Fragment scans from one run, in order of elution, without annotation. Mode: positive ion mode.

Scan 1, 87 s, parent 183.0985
97.9691  139
113.9627  91
139.0735  55
141.9571  137
153.0565  57
153.9556  57
159.9691  164
165.0880  77
181.0865  75
183.0984  999

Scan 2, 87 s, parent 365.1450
143.0398  956
195.0663  999
243.0990  869
245.0656  869
272.9966  912

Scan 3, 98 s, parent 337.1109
167.1768  512
181.0856  999
235.0122  512
255.1775  512
265.2281  463
283.9147  512
315.1689  512
319.2943  536
321.3261  463
335.1903  365

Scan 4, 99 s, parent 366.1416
210.0207  263
217.8751  284
243.0953  179
258.1077  231
297.1781  210
315.7374  200
366.1400  999

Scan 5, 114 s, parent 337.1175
125.9901  954
243.0469  999
270.1071  954

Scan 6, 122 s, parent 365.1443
123.0461  904
139.0057  951
167.0329  999
190.1194  951
296.0757  951
314.1181  904
345.0016  951
345.0791  904

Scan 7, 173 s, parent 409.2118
113.0287  102
131.0380  91
157.0516  130
175.0652  86
193.0740  83
237.0988  83
247.0854  999
248.0888  97
265.0949  555
266.0991  105

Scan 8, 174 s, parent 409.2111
113.0268  74
129.0433  67
131.0352  98
147.0326  79
149.0503  76
157.0515  107
247.0844  999
248.0893  203
265.0955  246
363.2054  167

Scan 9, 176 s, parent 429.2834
103.0532  109
122.0359  68
212.0511  63
257.0866  60
260.0342  68
267.1555  999
268.1633  197
287.1230  63
345.0679  57
427.1195  65

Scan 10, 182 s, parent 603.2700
191.0367  45
209.0506  152
227.0593  202
228.0623  84
245.0701  222
246.0759  86
263.0798  152
415.1634  999
416.1667  190
433.1763  44

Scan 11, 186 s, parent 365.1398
133.0833  74
178.0628  65
243.0964  65
250.0866  65
266.1353  68
333.1243  74
363.1405  65
363.1784  168
363.2294  87
365.1354  999

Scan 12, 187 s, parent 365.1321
139.1180  40
160.9908  46
167.0712  51
180.0768  42
202.9698  59
248.1315  42
280.0784  44
292.9329  49
363.2105  44
365.1347  999

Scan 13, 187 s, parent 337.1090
109.1035  245
138.0274  234
149.0904  213
178.0840  213
188.0905  276
205.1253  308
208.1404  223
271.1601  255
303.2165  255
335.1818  999

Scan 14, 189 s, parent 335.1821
115.0427  112
149.0592  151
150.0647  95
171.0985  121
201.1188  108
236.1015  99
247.0867  103
267.0865  99
333.1693  142
335.1816  999

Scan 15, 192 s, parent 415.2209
106.0741  33
205.1325  55
233.0788  999
234.0821  130
235.0868  39
303.1333  36
313.1036  32
351.1026  33
387.1408  46
408.7124  35

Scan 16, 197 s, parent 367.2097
199.0803  65
205.1425  65
213.1236  75
251.1246  234
291.1484  96
309.1692  104
344.1008  78
365.1365  999
365.1849  91
367.2069  457

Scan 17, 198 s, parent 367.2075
167.0661  94
217.0892  87
233.0885  87
251.1228  334
289.1443  94
309.1676  240
313.1811  90
365.1355  999
365.1906  237
367.2061  999

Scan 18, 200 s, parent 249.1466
95.0838  74
112.0787  74
152.0743  84
161.0919  111
203.0662  80
204.0732  87
227.1395  77
231.0817  84
237.1069  77
249.1457  999

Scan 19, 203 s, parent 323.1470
138.0018  61
138.0625  77
207.1064  61
209.1515  61
209.1888  61
223.1034  85
285.2798  102
313.0512  59
321.1685  182
323.1462  999

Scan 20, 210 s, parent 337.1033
107.0820  62
113.0215  74
115.0534  68
134.0691  71
139.0853  151
140.1425  62
264.1251  71
335.1858  142
335.2191  71
337.1056  999

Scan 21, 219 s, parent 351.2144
109.0620  74
131.0931  65
225.1452  62
267.2068  62
275.1625  77
324.1549  74
326.1589  71
340.1220  65
349.1954  221
351.2130  999

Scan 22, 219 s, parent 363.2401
106.0373  425
111.0790  999
113.0934  489
129.1066  510
164.0808  552
171.1043  489
178.0602  489
193.1440  510
209.0422  468
277.1085  531

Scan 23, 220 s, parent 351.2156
109.0308  34
124.1202  38
141.0677  43
189.1145  35
192.0789  34
204.1016  36
250.1526  36
349.1548  77
349.1996  118
351.2150  999

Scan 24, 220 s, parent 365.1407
181.0439  77
195.0986  304
227.0555  69
243.1032  63
260.0854  66
289.1384  66
306.1804  63
363.1732  98
363.2215  92
365.1354  999

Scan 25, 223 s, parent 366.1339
123.0402  301
135.0816  162
162.0699  154
210.1474  154
237.0525  235
265.0768  198
312.0950  169
363.9669  198
364.2286  162
366.1389  999

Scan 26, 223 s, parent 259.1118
91.0548  200
104.9316  131
134.0990  140
155.0161  334
200.0744  883
201.0760  161
237.0564  999
238.0594  158
246.0605  420
247.0618  134

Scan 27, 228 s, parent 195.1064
105.0336  999
106.0384  100
107.0388  26
119.0886  36
123.0438  196
124.0511  29
135.1150  50
151.0387  32
153.1277  34
177.0906  28

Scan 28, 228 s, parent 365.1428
94.0416  678
105.0364  999
123.0415  749
171.0989  821
235.1002  785
241.1255  714
266.0928  749
270.0936  714
311.1891  749
363.1731  714

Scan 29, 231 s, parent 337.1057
123.1210  74
169.9904  81
197.1320  74
205.0627  71
255.9814  74
262.1028  74
297.0680  115
335.1785  230
335.2156  168
337.1033  999

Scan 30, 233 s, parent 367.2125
95.0449  57
107.0489  52
157.1217  55
195.0826  60
207.0745  50
263.0819  65
351.1805  77
365.1345  999
365.1972  82
367.2095  145

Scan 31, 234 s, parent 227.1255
123.0833  71
125.0992  62
127.9680  62
162.0063  65
163.9393  105
165.1619  62
202.1036  71
211.1656  65
225.0702  68
227.1251  999

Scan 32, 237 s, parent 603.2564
107.0489  100
187.1101  85
207.0603  85
248.1376  88
261.1103  265
329.6904  88
365.1349  999
366.1387  162
384.1522  100
437.7608  92

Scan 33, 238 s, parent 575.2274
149.0564  81
163.1066  78
261.1082  272
331.1723  78
337.1041  999
338.1058  215
358.0803  159
439.2680  85
441.8177  92
568.8713  81

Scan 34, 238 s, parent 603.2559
93.0686  73
113.0256  73
180.0020  76
257.1150  86
261.1078  171
309.0709  82
365.1350  999
366.1373  455
562.3132  96
600.2726  86

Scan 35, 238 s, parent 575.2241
155.0330  68
206.1230  73
228.8353  79
261.1093  426
262.1155  82
274.1441  79
337.1046  999
338.1037  215
347.1869  71
356.0522  73

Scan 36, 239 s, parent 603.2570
105.0670  87
181.0411  99
187.1264  106
261.1128  213
265.1694  99
337.0997  87
365.1351  999
366.1404  213
461.0454  91
601.3253  118

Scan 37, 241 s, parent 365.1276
121.0274  633
140.1422  666
169.1203  733
223.1387  633
243.0992  633
258.0977  633
279.1173  633
288.0935  699
332.2076  633
363.1854  999

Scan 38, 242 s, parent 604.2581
189.0625  56
189.1008  70
243.1025  73
243.1614  53
261.1086  236
311.0561  87
365.1353  999
366.1364  168
367.1451  124
420.2644  68

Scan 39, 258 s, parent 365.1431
165.0063  462
177.0877  574
185.0760  462
202.0784  426
225.1390  444
280.1647  426
293.0723  481
309.0814  426
345.1982  907
363.2063  999

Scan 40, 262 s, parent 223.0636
135.0320  175
135.0763  277
141.0665  182
141.9581  391
151.0217  216
183.0880  162
207.0325  999
209.0121  419
210.0161  270
223.0627  500

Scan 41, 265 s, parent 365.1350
183.1122  42
194.0900  40
231.1692  40
243.1087  40
249.1629  42
254.0922  44
265.0918  42
338.3128  44
347.2166  58
365.1355  999

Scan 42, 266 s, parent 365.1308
123.0811  50
127.1103  52
179.1040  55
283.0438  52
283.1441  52
283.1864  60
329.1886  50
363.1777  90
363.2155  130
365.1353  999

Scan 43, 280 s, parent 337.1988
161.0917  215
199.1301  255
233.1199  186
247.0677  215
295.1420  215
312.1123  225
315.0415  206
335.1847  294
335.2230  999
337.1980  725

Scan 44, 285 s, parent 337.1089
95.0876  39
99.0837  43
139.0734  36
212.9870  36
223.1507  36
233.0046  41
239.1076  45
303.1678  41
335.2184  129
337.1042  999

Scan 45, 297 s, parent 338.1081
121.1019  165
149.0952  158
169.0325  173
189.0979  151
199.0684  144
203.0178  151
248.1032  173
276.1360  158
291.0439  180
338.1082  999

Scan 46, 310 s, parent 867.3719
207.0975  74
315.0414  74
365.1774  80
437.1953  158
453.1667  999
454.1690  220
454.2614  77
455.1712  167
469.0930  68
493.3184  77

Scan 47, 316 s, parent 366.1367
121.1042  192
123.1188  211
171.1044  174
207.0635  174
281.1043  211
347.2244  202
366.1402  999

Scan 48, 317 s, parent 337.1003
135.0769  30
171.0860  30
208.1433  33
229.0761  30
257.8520  33
263.2370  30
292.2323  30
334.6548  29
335.2185  161
337.1038  999

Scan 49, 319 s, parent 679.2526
337.1047  529
338.1077  192
363.1659  59
365.1359  999
366.1398  255
367.1453  150
369.1679  57
468.7747  67
492.2947  67
677.3932  78

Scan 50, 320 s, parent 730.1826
105.0338  187
149.0620  236
150.0630  138
160.9897  242
197.0140  256
413.2750  239
416.0652  688
417.0675  367
434.0749  999
435.0809  220

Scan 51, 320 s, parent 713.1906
149.0589  216
179.0032  168
197.0112  317
215.0191  246
249.0444  108
267.0515  123
371.0883  130
399.0741  999
400.0812  548
417.0844  481

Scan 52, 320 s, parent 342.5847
105.0330  999
149.0600  763
150.9863  262
163.0748  412
212.9846  196
239.0000  199
267.0160  544
283.0294  219
285.0288  332
325.2072  186

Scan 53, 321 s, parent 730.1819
105.0336  359
149.0594  348
215.0196  362
238.0318  174
416.0659  919
417.0725  181
434.0764  999
435.0794  338
436.0760  153
730.1734  209

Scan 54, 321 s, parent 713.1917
149.0613  199
160.9928  144
179.0002  124
197.0064  84
249.0420  98
267.0551  153
399.0740  999
400.0797  442
417.0840  318
417.1397  87

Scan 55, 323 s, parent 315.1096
105.0332  250
106.0351  51
107.0818  22
137.0899  20
149.0596  999
150.0635  119
163.0710  21
198.0877  26
264.2442  22
313.2617  23

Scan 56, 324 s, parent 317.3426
99.0816  74
105.0352  269
133.1013  77
149.0592  999
150.0619  313
151.0630  59
183.0985  74
246.2337  74
263.2236  59
301.1768  62

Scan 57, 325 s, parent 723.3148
105.0680  45
145.1010  43
196.1198  43
225.1668  43
337.1053  999
338.1053  235
339.2503  121
345.2019  58
409.1973  141
410.1999  53

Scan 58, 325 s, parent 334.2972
105.0318  200
149.0596  999
150.0626  254
173.1139  43
236.1653  41
263.2360  49
270.1164  40
281.2452  97
291.2370  43
297.1536  47

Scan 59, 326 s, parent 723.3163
107.0860  40
143.0855  62
337.1034  999
338.1070  196
339.1098  74
346.2096  58
379.1631  41
409.1942  117
410.1965  91
646.3151  59

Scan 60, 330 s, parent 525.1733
95.0856  79
145.0662  79
212.0450  76
323.2244  90
459.1796  76
468.1203  87
470.8386  76
483.1835  76
489.3608  105
525.1743  999

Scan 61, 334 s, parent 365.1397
151.1072  31
187.1454  36
242.1268  31
243.1019  48
262.1380  37
269.1045  30
304.6721  36
345.2447  30
363.1555  461
365.1365  999

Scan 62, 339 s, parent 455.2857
107.0838  72
116.0576  69
145.0446  69
225.1150  69
266.1095  418
268.1153  95
372.7617  75
413.2464  72
453.1432  110
455.2822  999

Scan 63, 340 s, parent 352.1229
151.0998  759
195.0605  759
219.1002  839
241.0698  880
251.1248  759
300.8803  999
304.2278  800
335.1530  759
345.2002  759
350.2412  599

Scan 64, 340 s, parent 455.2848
133.1037  97
141.1140  81
190.1190  89
199.1496  97
266.1115  349
350.0785  85
365.2836  81
411.1756  81
438.3223  101
455.2848  999

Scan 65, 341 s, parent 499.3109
125.0964  74
196.0891  83
252.1281  77
265.7781  77
277.1740  77
310.1468  83
452.2208  90
496.3474  86
497.2668  77
499.3119  999

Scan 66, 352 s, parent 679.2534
143.0925  52
275.1488  45
337.1039  999
337.2065  57
338.1056  208
341.2430  87
365.1366  591
366.1364  198
367.1362  46
677.3860  46

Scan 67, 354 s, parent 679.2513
227.1301  59
236.1378  63
337.1049  999
338.1065  290
365.1365  370
366.1366  132
367.1368  67
412.2327  61
488.2664  63
505.3536  56

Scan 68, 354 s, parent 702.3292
105.0338  80
163.0756  219
164.0777  47
217.1066  22
343.1568  119
344.1552  36
365.1365  999
366.1407  26
385.2691  26
458.2959  22

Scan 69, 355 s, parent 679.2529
214.1201  54
275.1951  59
337.1050  999
338.1095  251
339.1102  75
365.1345  743
366.1419  233
491.2980  75
525.2286  61
675.3716  70

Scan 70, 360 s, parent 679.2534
104.0606  50
146.0881  62
237.1441  53
255.0724  53
289.2659  71
337.1056  440
337.2072  80
338.1093  115
365.1355  999
366.1376  316

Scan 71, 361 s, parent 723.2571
209.1513  39
304.1797  43
365.1376  67
379.1516  65
381.1114  999
382.1115  346
383.1092  211
383.2607  47
420.0322  41
428.1183  43

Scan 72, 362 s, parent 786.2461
105.0340  439
160.9908  148
163.0725  132
164.0805  120
215.0230  194
444.0959  999
445.0969  299
462.1035  964
463.1100  225
786.2454  144

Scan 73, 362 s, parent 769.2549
105.0343  281
160.9889  137
163.0749  137
179.0042  130
381.1010  126
427.1059  999
428.1089  328
429.1151  177
445.1145  314
446.1161  137

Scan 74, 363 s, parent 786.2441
105.0325  278
163.0773  229
164.0822  104
179.0004  222
365.1289  90
444.0954  999
445.1017  246
462.1098  683
463.1042  146
630.7386  87

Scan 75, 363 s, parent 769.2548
105.0329  200
163.0732  140
179.0033  154
180.0046  136
365.1364  107
427.1065  999
427.2916  100
428.1122  354
445.1152  337
446.1168  115

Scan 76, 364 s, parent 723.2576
163.0760  52
317.1162  29
365.1312  41
366.1468  64
379.1550  40
379.2811  47
381.1098  999
382.1136  242
383.1164  112
533.3199  31

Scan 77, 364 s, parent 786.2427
105.0341  264
163.0737  104
179.0003  121
207.0488  97
365.1280  108
444.0983  999
445.0993  111
462.1094  288
463.1133  121
786.2365  243

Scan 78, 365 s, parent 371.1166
105.0333  999
163.0757  962
203.0121  96
293.0366  103
308.0999  107
309.0941  173
310.0849  151
369.1177  195
369.1494  170
371.1161  885

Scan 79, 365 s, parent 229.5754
105.0326  579
150.9874  100
163.0775  148
178.9981  158
191.0511  93
191.9354  93
197.0128  238
209.0633  999
215.0205  141
218.0701  121

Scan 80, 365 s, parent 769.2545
160.9888  121
163.0729  171
283.0172  117
323.0814  188
365.1367  121
366.1385  132
427.1055  999
428.1111  512
445.1168  395
446.1232  146

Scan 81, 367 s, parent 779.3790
159.9430  51
243.1004  53
263.0433  51
295.1692  51
337.2090  71
365.1347  999
366.1374  281
367.1428  62
437.2192  124
604.3076  58

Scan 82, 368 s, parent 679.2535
169.1126  71
291.8991  60
315.0519  55
315.1825  63
319.1943  60
337.1051  431
338.1054  128
365.1356  999
366.1371  265
630.3889  57

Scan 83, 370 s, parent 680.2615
111.0810  79
255.2088  67
293.2084  67
319.1943  114
337.1017  387
337.1616  70
338.1120  96
338.1626  102
365.1352  999
366.1395  460

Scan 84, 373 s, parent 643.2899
95.0895  94
183.1201  90
197.1319  102
338.1040  83
365.1347  999
366.1413  330
532.2597  83
602.2466  87
628.3488  98
640.8297  114

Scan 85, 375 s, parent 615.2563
105.0344  50
111.0098  48
159.0868  52
196.0921  52
227.1994  130
337.1043  999
338.1084  134
382.1992  82
437.2087  79
613.3802  79

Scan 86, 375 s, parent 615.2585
227.2002  59
301.1456  69
337.1032  999
337.2352  53
338.1071  228
437.2062  71
466.2340  61
471.2617  75
580.3665  71
613.3892  114

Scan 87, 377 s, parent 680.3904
100.9308  93
135.1185  89
155.1222  93
227.1633  97
301.1428  128
337.1078  552
365.1359  999
366.1413  222
621.3223  124
680.3891  836

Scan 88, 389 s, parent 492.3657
392.7446  129
393.7507  122
483.8494  474
484.3518  342
484.8541  210
486.3276  170
486.8240  122
490.3115  251
490.8104  119
492.3623  999

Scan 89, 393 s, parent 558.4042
133.0858  149
144.0759  80
339.7075  95
368.2462  77
386.8575  89
549.8933  152
550.3909  274
550.8918  86
552.3738  89
558.4051  999

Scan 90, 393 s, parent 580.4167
102.0645  88
123.1165  81
141.1656  78
333.2015  84
535.6507  104
550.8545  101
572.4003  152
572.9193  110
577.4215  114
580.4152  999

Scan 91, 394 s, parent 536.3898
133.0878  148
221.1386  88
436.7811  75
527.8749  217
528.3782  192
530.3539  88
530.8586  88
533.3874  68
534.3212  71
536.3896  999

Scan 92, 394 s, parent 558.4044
133.0850  123
315.2873  79
549.8906  159
550.3937  147
550.8985  127
552.3548  91
552.8629  107
553.3594  99
556.4419  187
558.4037  999

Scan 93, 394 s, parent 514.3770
221.1366  96
414.7608  170
415.2679  107
505.8622  474
506.3672  466
506.8630  352
508.3448  314
508.8461  109
509.3445  123
514.3776  999

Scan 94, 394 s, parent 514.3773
414.7637  221
415.2682  86
417.2373  131
505.8617  519
506.3666  257
506.8671  252
508.3411  245
508.8424  158
512.4160  121
514.3767  999

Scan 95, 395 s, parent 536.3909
133.0844  169
277.1811  102
364.7711  89
436.7673  102
439.2421  105
527.6674  89
527.8780  367
528.3751  188
530.3555  172
536.3879  999

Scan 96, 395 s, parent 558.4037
133.0863  72
177.1150  39
485.3145  34
539.4139  133
540.4161  38
549.8876  82
550.3898  34
550.8965  33
556.4407  999
558.4068  180

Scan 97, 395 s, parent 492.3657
133.0875  174
177.1086  163
392.7486  225
393.2516  122
483.8512  759
484.3527  225
484.8511  305
486.3291  352
486.8243  137
492.3640  999

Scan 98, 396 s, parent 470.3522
133.0866  271
362.2227  267
371.2362  368
373.2100  190
451.3609  197
461.8351  885
462.3380  628
464.3154  551
464.8139  294
470.3515  999

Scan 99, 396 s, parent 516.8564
133.0861  166
414.7587  200
505.8654  227
506.3647  261
506.8685  156
508.3416  205
508.8465  200
514.3774  940
514.8768  502
516.8525  999

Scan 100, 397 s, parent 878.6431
133.0833  34
220.1111  26
266.1677  26
271.2703  28
532.2651  24
532.4623  27
681.4572  25
861.6038  75
862.6186  26
878.6415  999

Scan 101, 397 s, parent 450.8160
133.0858  400
340.2060  344
351.1947  655
351.7028  327
439.8229  689
440.3258  353
442.3023  922
442.8001  540
448.3369  400
450.8147  999

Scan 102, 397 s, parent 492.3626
133.0868  152
392.7498  262
393.2499  199
483.8512  832
484.3514  221
484.8548  199
486.3295  360
486.8285  120
489.3686  164
492.3615  999

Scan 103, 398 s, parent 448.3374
133.0857  229
340.2087  207
349.2220  153
351.1969  222
439.8239  999
440.3246  642
440.8217  160
442.3019  363
442.8001  197
448.3384  191

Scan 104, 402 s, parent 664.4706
325.1971  200
326.2015  112
337.1047  51
365.1358  288
366.1409  90
466.3755  47
534.8316  47
660.5244  45
661.5247  84
664.4666  999

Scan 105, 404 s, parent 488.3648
101.9600  39
160.9882  41
229.1993  37
319.1305  42
325.2220  48
333.7387  39
384.2262  44
468.3910  58
475.0847  41
488.3619  999

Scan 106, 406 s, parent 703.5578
133.0868  425
177.1082  193
219.1180  171
265.1663  153
365.1320  324
441.2674  145
503.3064  421
685.5070  999
686.5147  460
687.5195  184

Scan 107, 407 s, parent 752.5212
105.0731  139
162.1203  134
191.1045  134
222.1449  128
280.2412  134
337.1032  122
609.3326  116
678.9830  134
748.5634  308
752.5209  999

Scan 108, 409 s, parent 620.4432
140.1093  72
284.2830  94
285.2794  87
365.1404  134
421.9492  90
441.9890  76
577.1189  76
599.4254  76
615.3004  76
620.4417  999

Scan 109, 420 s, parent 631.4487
133.0856  106
164.1138  84
200.1275  91
261.1071  253
337.1032  130
409.1243  106
623.4301  84
623.9418  81
629.2352  999
631.4471  612

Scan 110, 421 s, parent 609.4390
155.0974  78
163.0742  109
177.1097  121
245.2275  72
267.1449  121
304.9465  75
365.1359  100
395.3673  143
600.9151  233
609.4391  999

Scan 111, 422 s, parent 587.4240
133.0868  94
197.2391  113
395.3109  131
471.1238  94
571.9058  98
578.9148  450
579.4105  417
581.3901  174
584.4356  108
587.4239  999

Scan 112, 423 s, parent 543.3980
177.1115  72
317.7115  80
337.1026  96
436.8089  102
534.8862  458
535.3856  238
535.8818  150
537.3666  209
537.8678  91
543.3991  999

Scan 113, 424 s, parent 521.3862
124.0824  63
133.0869  94
177.1088  60
364.2775  63
417.2332  65
512.8707  764
513.3708  372
513.8702  70
515.3477  128
521.3842  999

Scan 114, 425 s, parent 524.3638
133.0842  434
177.1135  250
512.8677  571
513.3760  821
515.3501  303
516.3550  220
521.3818  999
521.8818  636
522.3895  327
524.3602  571

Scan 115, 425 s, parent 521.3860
133.0830  126
308.2187  84
329.3116  100
415.2602  129
512.8734  708
513.3716  129
513.8715  136
515.3480  152
515.8567  120
521.3835  999

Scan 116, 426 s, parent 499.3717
133.0848  169
285.2845  89
295.6900  92
392.7502  114
490.8592  601
491.3594  395
491.8639  89
493.3304  154
493.8373  117
499.3712  999

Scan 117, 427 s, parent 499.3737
133.0874  113
177.0905  178
328.2302  78
490.8567  999
491.3601  388
491.8652  87
493.3370  236
493.8383  120
494.6709  78
499.3705  679

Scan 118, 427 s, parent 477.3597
133.0845  194
177.1142  135
232.1298  150
370.7337  139
468.8461  999
469.3454  717
469.8474  172
471.3246  582
471.8223  157
477.3596  622

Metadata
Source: Homo sapiens
MS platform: maXis
Preparation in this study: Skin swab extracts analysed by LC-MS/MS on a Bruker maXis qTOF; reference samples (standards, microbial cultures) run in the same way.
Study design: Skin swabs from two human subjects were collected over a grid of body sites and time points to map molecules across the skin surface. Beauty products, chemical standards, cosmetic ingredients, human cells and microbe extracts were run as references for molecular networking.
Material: skin swab
Study: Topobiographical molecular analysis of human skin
